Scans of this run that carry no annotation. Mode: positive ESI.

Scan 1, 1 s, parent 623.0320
# weak, ≤ 10 %
541.003 / 331.939 / 351.947 / 289.923 / 353.943 / 457.977 / 287.929
# strong, > 10 %
623.032 / 540.003 / 477.984 / 558.014 / 393.960 / 475.987 / 455.980 / 415.964 / 413.968

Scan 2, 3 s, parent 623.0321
# weak, ≤ 10 %
541.006 / 331.939 / 351.946 / 289.925 / 457.978 / 353.943 / 478.981 / 329.943 / 333.935
# strong, > 10 %
623.032 / 540.003 / 477.984 / 558.014 / 475.988 / 393.960 / 455.981 / 413.967 / 415.963

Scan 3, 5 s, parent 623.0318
# weak, ≤ 10 %
541.006 / 331.938 / 351.947 / 457.979 / 289.924 / 353.944 / 291.922 / 559.017 / 395.958
# strong, > 10 %
623.033 / 540.003 / 558.014 / 477.984 / 393.960 / 475.988 / 455.982 / 415.962 / 413.967

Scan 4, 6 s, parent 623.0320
# weak, ≤ 10 %
541.005 / 331.940 / 351.949 / 289.925 / 457.977 / 353.942 / 287.929 / 478.987
# strong, > 10 %
623.033 / 540.003 / 477.983 / 558.014 / 475.989 / 393.959 / 455.981 / 415.963 / 413.967

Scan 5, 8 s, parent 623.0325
# weak, ≤ 10 %
541.008 / 331.939 / 351.948 / 289.927 / 353.942 / 457.977 / 329.944
# strong, > 10 %
623.032 / 540.003 / 477.984 / 558.014 / 475.988 / 393.960 / 455.981 / 415.963 / 413.966

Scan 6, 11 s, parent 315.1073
# weak, ≤ 10 %
194.971 / 134.960 / 250.956 / 212.986 / 152.971 / 176.960 / 151.033 / 268.963 / 292.968 / 260.944
# strong, > 10 %
149.025 / 104.991 / 150.028 / 98.930 / 116.943

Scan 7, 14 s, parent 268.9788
# weak, ≤ 10 %
210.098 / 212.085 / 98.016 / 262.010 / 86.012 / 120.041 / 186.968 / 110.030 / 236.080 / 153.029 / 184.087 / 123.016 / 164.087 / 263.011
# strong, > 10 %
211.082 / 104.949 / 141.030 / 165.070 / 183.084

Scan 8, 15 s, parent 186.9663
# weak, ≤ 10 %
143.999 / 84.991 / 84.032 / 110.963 / 111.961 / 162.013 / 161.014 / 70.012 / 103.967 / 141.068 / 143.002 / 139.997 / 124.985 / 121.979 / 113.997 / 125.981 / 83.955
# strong, > 10 %
120.976 / 119.980 / 138.991 / 137.994 / 102.962 / 101.966 / 118.979 / 104.949 / 136.993 / 100.964 / 112.960

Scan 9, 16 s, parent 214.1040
# weak, ≤ 10 %
112.993 / 156.050 / 214.105 / 118.978 / 136.992 / 70.013 / 98.930 / 128.050 / 99.019 / 82.016 / 197.076 / 100.964 / 116.946
# strong, > 10 %
155.048 / 127.048 / 98.015 / 84.992

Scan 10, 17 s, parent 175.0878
# weak, ≤ 10 %
158.060 / 151.015 / 71.019 / 114.014 / 100.963 / 110.962 / 140.002
# strong, > 10 %
98.930 / 70.013 / 116.944 / 130.060 / 134.959 / 152.972 / 136.993 / 118.978 / 72.030 / 116.031

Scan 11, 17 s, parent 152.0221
# weak, ≤ 10 %
134.007 / 135.994 / 106.992 / 110.997 / 109.008 / 79.974 / 92.963 / 81.992 / 91.978
# strong, > 10 %
134.993 / 109.992 / 152.023 / 128.007

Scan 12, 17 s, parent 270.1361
# weak, ≤ 10 %
110.029 / 98.016 / 120.041 / 86.013 / 70.013 / 156.044 / 104.949 / 164.085 / 253.108 / 175.088 / 153.030 / 123.015 / 112.045 / 142.033
# strong, > 10 %
211.082 / 165.070 / 270.137 / 141.029 / 183.082 / 210.097 / 212.085

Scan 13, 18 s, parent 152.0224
# weak, ≤ 10 %
134.008 / 106.992 / 135.996 / 79.975 / 109.008 / 92.963 / 81.991
# strong, > 10 %
134.993 / 109.993 / 152.022 / 128.007

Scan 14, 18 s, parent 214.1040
# weak, ≤ 10 %
112.994 / 214.104 / 156.050 / 118.995 / 150.935 / 132.921 / 110.028 / 197.074 / 98.930 / 84.033 / 99.020 / 128.051 / 109.034 / 125.030 / 116.029 / 116.946 / 72.029 / 100.964 / 129.064
# strong, > 10 %
155.048 / 136.025 / 127.048 / 98.015 / 84.992 / 137.008 / 70.013

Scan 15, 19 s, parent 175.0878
# weak, ≤ 10 %
116.031 / 83.011 / 97.030 / 100.964 / 121.037 / 86.049 / 67.996 / 71.020 / 90.901 / 150.939 / 122.033 / 80.994 / 136.990
# strong, > 10 %
98.931 / 110.029 / 116.945 / 70.014 / 134.959 / 72.030 / 152.974 / 114.050 / 156.042 / 84.033 / 92.998 / 130.058 / 118.979 / 82.017 / 95.015

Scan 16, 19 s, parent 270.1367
# weak, ≤ 10 %
212.085 / 210.098 / 98.015 / 86.012 / 120.041 / 70.013 / 193.070 / 84.032 / 92.999 / 83.012 / 129.063 / 86.049
# strong, > 10 %
211.082 / 137.009 / 136.025 / 110.029 / 141.030 / 165.070 / 183.084 / 270.136

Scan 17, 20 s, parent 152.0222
# weak, ≤ 10 %
106.992 / 135.996 / 134.009 / 81.991 / 92.962 / 79.975 / 109.008 / 110.995
# strong, > 10 %
134.993 / 109.993 / 152.023 / 128.006

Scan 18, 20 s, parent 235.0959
# weak, ≤ 10 %
82.004 / 217.083 / 70.013 / 83.012 / 207.098 / 92.999 / 154.039 / 111.031 / 166.029 / 98.931 / 120.999 / 80.996 / 137.034 / 116.945 / 84.033 / 138.029 / 149.036 / 164.085 / 146.025
# strong, > 10 %
110.029 / 235.096 / 162.070

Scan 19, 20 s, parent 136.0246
# weak, ≤ 10 %
119.998 / 93.994 / 109.009 / 81.992 / 66.975
# strong, > 10 %
118.995 / 136.025 / 91.978 / 109.993

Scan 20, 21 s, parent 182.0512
# weak, ≤ 10 %
147.010 / 118.024 / 120.014 / 70.013 / 109.023 / 137.042 / 105.000 / 86.012 / 103.009 / 92.011 / 110.028 / 98.930 / 110.962 / 124.009 / 96.006 / 116.946 / 141.999 / 129.062
# strong, > 10 %
91.008 / 136.038 / 119.009 / 123.005 / 95.003 / 118.978 / 136.993 / 107.006 / 100.964 / 84.032

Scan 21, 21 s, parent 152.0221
# weak, ≤ 10 %
134.009 / 106.992 / 135.995 / 92.961 / 109.008 / 79.975 / 81.991 / 110.996 / 70.013 / 82.017
# strong, > 10 %
134.993 / 109.992 / 152.023 / 128.007

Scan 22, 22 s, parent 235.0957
# weak, ≤ 10 %
155.047 / 70.014 / 83.012 / 111.031 / 217.083 / 92.998 / 207.098 / 84.032 / 166.029 / 152.023 / 129.063 / 154.040 / 120.999 / 98.931 / 80.995 / 95.015 / 149.037 / 164.085 / 138.030 / 116.945 / 128.009 / 137.032 / 123.015
# strong, > 10 %
110.029 / 235.096 / 146.024 / 162.070 / 82.004

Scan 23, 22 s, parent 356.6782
# weak, ≤ 10 %
110.028 / 86.012 / 83.997 / 130.065 / 181.067 / 244.108 / 216.108 / 186.096 / 273.073
# strong, > 10 %
329.179 / 129.064 / 187.079 / 175.088 / 127.048 / 155.048 / 84.032 / 289.052 / 356.679 / 255.124 / 272.152 / 312.152 / 70.014 / 271.040 / 330.180 / 171.045 / 143.046 / 98.931 / 169.030

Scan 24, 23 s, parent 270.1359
# weak, ≤ 10 %
173.062 / 212.086 / 270.138 / 116.029 / 136.024 / 193.070 / 98.015 / 86.012 / 245.000 / 129.064 / 210.097 / 226.986 / 84.032 / 175.089 / 98.931 / 158.059 / 127.048 / 72.029 / 155.048 / 120.040 / 156.043
# strong, > 10 %
211.082 / 110.029 / 141.029 / 165.070 / 183.083 / 137.009 / 70.013

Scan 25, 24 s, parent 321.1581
# weak, ≤ 10 %
115.045 / 277.059 / 313.154 / 295.124 / 147.077
# strong, > 10 %
255.125 / 127.048 / 312.151 / 70.013 / 155.048 / 249.124 / 175.088 / 141.066 / 117.025 / 244.144 / 272.152 / 145.025 / 158.059 / 169.066 / 226.095 / 212.113 / 140.045 / 256.128 / 215.089 / 301.171 / 112.045 / 129.064 / 116.030

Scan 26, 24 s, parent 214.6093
# weak, ≤ 10 %
84.032 / 114.061 / 213.050 / 176.092 / 213.097 / 129.065 / 212.114 / 126.035 / 133.059 / 153.033 / 185.073 / 128.051
# strong, > 10 %
70.013 / 175.088 / 127.047 / 116.029 / 155.047 / 72.029 / 158.059 / 140.045 / 130.059 / 125.032 / 132.920 / 150.935 / 136.025 / 115.045 / 152.048 / 112.045

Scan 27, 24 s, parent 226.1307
# weak, ≤ 10 %
112.034 / 99.046 / 110.029 / 138.091 / 127.048 / 211.118 / 210.104 / 226.129 / 183.120 / 126.036 / 136.074 / 98.015 / 156.052 / 155.044 / 112.993 / 141.067 / 82.016 / 84.991
# strong, > 10 %
125.032 / 209.102 / 154.040 / 84.032 / 181.104 / 70.013 / 153.031

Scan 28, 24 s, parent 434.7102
# strong, > 10 %
427.232 / 244.107 / 197.076 / 70.013 / 171.045 / 414.189 / 214.102 / 313.142 / 361.672 / 155.048 / 86.012 / 141.066 / 169.065 / 242.090 / 428.236 / 384.186 / 129.063 / 143.045 / 188.074 / 299.145 / 301.135 / 339.155 / 127.048 / 268.112 / 362.174 / 347.674 / 245.109 / 285.133

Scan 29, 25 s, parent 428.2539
# weak, ≤ 10 %
215.088 / 159.044 / 270.126 / 313.154 / 153.068 / 140.046 / 112.046 / 115.045 / 141.030 / 272.151 / 157.064 / 141.066 / 212.113 / 244.144
# strong, > 10 %
428.254 / 255.125 / 312.151 / 155.047 / 127.048 / 426.236 / 187.078 / 70.013 / 329.179 / 175.088 / 129.064 / 171.045 / 411.227 / 158.059

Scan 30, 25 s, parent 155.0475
# weak, ≤ 10 %
99.047 / 98.015 / 110.018 / 153.032 / 90.902 / 83.022 / 71.016 / 112.034 / 138.019 / 72.885 / 132.921 / 97.031 / 125.033 / 150.934 / 128.051 / 114.001
# strong, > 10 %
155.048 / 70.013 / 127.048 / 82.017 / 84.992

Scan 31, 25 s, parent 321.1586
# weak, ≤ 10 %
230.126 / 171.045
# strong, > 10 %
255.124 / 127.048 / 70.013 / 312.151 / 155.048 / 249.124 / 175.089 / 141.066 / 244.143 / 117.025 / 261.104 / 158.059 / 272.153 / 301.170 / 145.026 / 169.066 / 212.114 / 226.095 / 256.126 / 215.088 / 129.064 / 140.046 / 313.154 / 157.065 / 115.046 / 147.078

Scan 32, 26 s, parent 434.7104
# strong, > 10 %
427.233 / 244.107 / 197.075 / 70.013 / 171.045 / 214.102 / 414.191 / 313.141 / 169.067 / 86.013 / 141.067 / 155.048 / 361.672 / 428.235 / 242.092 / 143.047 / 339.154 / 384.187 / 129.064 / 299.142 / 127.048 / 301.135 / 362.172 / 188.075 / 226.097 / 268.108 / 131.044 / 367.162

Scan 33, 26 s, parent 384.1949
# strong, > 10 %
320.163 / 301.171 / 244.144 / 171.045 / 143.046 / 86.012 / 155.048 / 101.027 / 127.048 / 372.214 / 70.013 / 226.095 / 320.664 / 147.078 / 129.064 / 169.066 / 235.120 / 226.131 / 189.059 / 129.028 / 311.158 / 368.182 / 268.110 / 153.068 / 141.066 / 302.174 / 283.123 / 84.033

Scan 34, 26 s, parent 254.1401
# weak, ≤ 10 %
196.088 / 98.015 / 194.101 / 70.013 / 122.056 / 154.040 / 168.089
# strong, > 10 %
195.085 / 167.086 / 125.032 / 254.141

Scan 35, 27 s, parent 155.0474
# weak, ≤ 10 %
90.901 / 72.887 / 150.933 / 110.017 / 98.016 / 153.031 / 83.024 / 132.921 / 71.017 / 128.051 / 100.898 / 138.017 / 114.001 / 79.999 / 84.032 / 70.906 / 85.997 / 125.031 / 109.033 / 67.996 / 95.015
# strong, > 10 %
155.048 / 70.013 / 82.016 / 127.048 / 84.992 / 99.047

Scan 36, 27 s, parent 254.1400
# weak, ≤ 10 %
254.140 / 196.088 / 197.101 / 194.101 / 169.101 / 70.013 / 110.028 / 122.056 / 154.040 / 168.089
# strong, > 10 %
195.085 / 167.086 / 125.032 / 98.015

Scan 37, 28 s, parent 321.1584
# weak, ≤ 10 %
121.043 / 169.066 / 158.059 / 272.151 / 110.029 / 226.096 / 222.018 / 301.171 / 215.089 / 145.025 / 112.045
# strong, > 10 %
120.040 / 166.054 / 255.125 / 127.048 / 261.104 / 312.151 / 155.048 / 70.013 / 175.089 / 249.125 / 141.066 / 129.064 / 167.057 / 240.031 / 117.025 / 233.105 / 244.143

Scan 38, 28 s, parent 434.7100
# strong, > 10 %
427.233 / 244.107 / 155.048 / 197.074 / 70.013 / 272.142 / 214.104 / 120.041 / 280.007 / 127.048 / 86.013 / 171.046 / 414.189 / 129.063 / 141.066 / 169.067 / 166.054 / 299.144 / 173.060 / 428.234 / 242.093 / 361.672 / 313.142 / 131.044 / 215.115 / 301.133 / 339.154 / 226.095

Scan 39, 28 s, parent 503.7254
# weak, ≤ 10 %
144.085 / 322.135 / 247.090 / 155.047 / 341.168 / 129.064 / 423.198 / 398.194 / 166.054 / 391.651 / 143.046
# strong, > 10 %
143.082 / 338.138 / 156.043 / 213.072 / 171.045 / 171.082 / 86.049 / 86.013 / 318.099 / 187.078 / 110.029 / 501.299 / 438.236 / 422.695 / 462.196 / 306.138 / 357.175

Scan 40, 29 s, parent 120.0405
# weak, ≤ 10 %
104.013 / 80.984 / 92.013 / 93.022 / 117.016 / 106.003 / 64.985 / 79.999 / 96.005
# strong, > 10 %
103.010 / 91.008 / 105.001 / 118.025 / 120.042 / 102.002 / 76.988 / 95.003

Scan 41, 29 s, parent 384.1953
# strong, > 10 %
320.162 / 301.170 / 244.143 / 171.045 / 143.046 / 86.012 / 101.027 / 127.048 / 155.048 / 372.213 / 226.095 / 320.664 / 70.013 / 147.078 / 129.027 / 235.120 / 129.064 / 311.158 / 226.131 / 268.110 / 169.067 / 302.173 / 368.181 / 141.066 / 339.153 / 283.122 / 130.048 / 245.146

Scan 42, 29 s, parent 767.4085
# weak, ≤ 10 %
469.271 / 396.179 / 244.143 / 526.295 / 524.244 / 339.153 / 171.045 / 470.275 / 641.351 / 597.334 / 299.118 / 496.248 / 311.155 / 226.094 / 302.173 / 749.363 / 268.109 / 368.182 / 511.245 / 155.048 / 226.131 / 467.218 / 527.299 / 397.180
# strong, > 10 %
767.408 / 639.346 / 301.170 / 640.349

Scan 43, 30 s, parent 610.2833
# weak, ≤ 10 %
554.264 / 250.096 / 70.013 / 343.147 / 457.209 / 156.050 / 128.052 / 244.110 / 423.197 / 297.139 / 86.012 / 211.082 / 326.139 / 166.055 / 394.197 / 608.263
# strong, > 10 %
286.122 / 610.284 / 155.048 / 127.048 / 189.058 / 456.204 / 325.136 / 268.110 / 553.260 / 422.195 / 171.045 / 287.125

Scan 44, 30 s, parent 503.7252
# weak, ≤ 10 %
166.055 / 306.136 / 144.086 / 120.039 / 127.048 / 497.241 / 400.658
# strong, > 10 %
143.082 / 338.138 / 156.043 / 213.073 / 171.081 / 171.045 / 86.049 / 501.298 / 129.064 / 422.695 / 86.013 / 318.107 / 110.029 / 187.078 / 462.192 / 247.090 / 155.048 / 189.058 / 438.239 / 423.197 / 357.176

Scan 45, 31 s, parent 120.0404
# weak, ≤ 10 %
118.024 / 93.023 / 93.012 / 95.003 / 92.014 / 96.005 / 80.983 / 64.985 / 80.001
# strong, > 10 %
103.011 / 91.008 / 105.001 / 104.014 / 76.988 / 120.040 / 102.003

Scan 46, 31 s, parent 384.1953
# strong, > 10 %
301.171 / 320.163 / 244.144 / 171.045 / 86.013 / 143.046 / 155.048 / 101.027 / 127.048 / 372.214 / 70.013 / 226.096 / 129.064 / 320.664 / 147.078 / 226.131 / 129.027 / 141.067 / 268.111 / 169.067 / 235.120 / 311.158 / 283.122 / 302.174 / 339.152 / 189.058 / 368.180 / 173.025

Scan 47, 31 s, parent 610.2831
# weak, ≤ 10 %
70.013 / 457.206 / 343.149 / 554.263 / 86.012 / 156.050 / 423.201 / 227.090 / 592.272 / 244.109 / 485.230 / 128.051 / 394.198 / 326.138 / 269.113
# strong, > 10 %
286.122 / 610.284 / 155.048 / 127.048 / 189.058 / 456.203 / 268.110 / 553.259 / 325.136 / 422.194 / 287.125 / 171.045 / 250.096

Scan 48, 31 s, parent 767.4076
# weak, ≤ 10 %
640.351 / 396.179 / 526.296 / 339.154 / 244.143 / 171.046 / 524.244 / 597.339 / 226.094 / 749.368 / 189.057 / 302.172 / 155.049 / 268.108 / 511.248 / 311.157 / 368.183 / 470.276 / 318.113 / 641.348 / 496.249 / 621.334 / 226.129 / 127.048
# strong, > 10 %
767.408 / 639.347 / 301.171 / 469.273

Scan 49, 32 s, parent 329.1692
# weak, ≤ 10 %
84.033 / 149.025 / 175.086 / 156.049 / 272.145 / 255.123 / 128.050 / 121.044 / 131.011 / 197.102 / 158.062 / 98.930 / 226.131 / 72.028 / 110.029 / 103.011 / 86.048 / 141.066 / 86.012 / 167.058
# strong, > 10 %
120.041 / 127.048 / 155.048 / 166.054 / 70.013 / 169.102 / 173.061 / 129.064

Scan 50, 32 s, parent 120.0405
# weak, ≤ 10 %
80.986 / 95.003 / 106.005 / 118.023
# strong, > 10 %
103.010 / 91.007 / 105.001 / 120.040 / 104.015 / 76.988 / 102.001

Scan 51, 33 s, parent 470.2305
# strong, > 10 %
455.229 / 147.041 / 427.233 / 187.078 / 361.671 / 155.048 / 315.151 / 197.075 / 226.095 / 244.107 / 70.013 / 127.048 / 313.142 / 214.102 / 171.045 / 169.066 / 141.065 / 339.153 / 362.173 / 456.233 / 397.191 / 86.012 / 189.058 / 90.008 / 283.122 / 384.187 / 285.134 / 347.671

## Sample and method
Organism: Paenibacillus peoriae
Instrument: impact HD
Study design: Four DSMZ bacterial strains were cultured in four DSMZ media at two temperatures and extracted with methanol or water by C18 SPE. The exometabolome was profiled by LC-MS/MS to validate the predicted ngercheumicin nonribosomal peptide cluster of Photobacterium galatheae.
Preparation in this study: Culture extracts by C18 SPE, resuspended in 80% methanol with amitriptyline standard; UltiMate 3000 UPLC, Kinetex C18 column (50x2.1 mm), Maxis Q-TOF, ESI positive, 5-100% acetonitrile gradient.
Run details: strain: DSM 8320; setting: growth temperature 30 C; extract: methanol; medium: DSMZ medium 514
Title: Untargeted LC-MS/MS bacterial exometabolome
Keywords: Natural products
Repository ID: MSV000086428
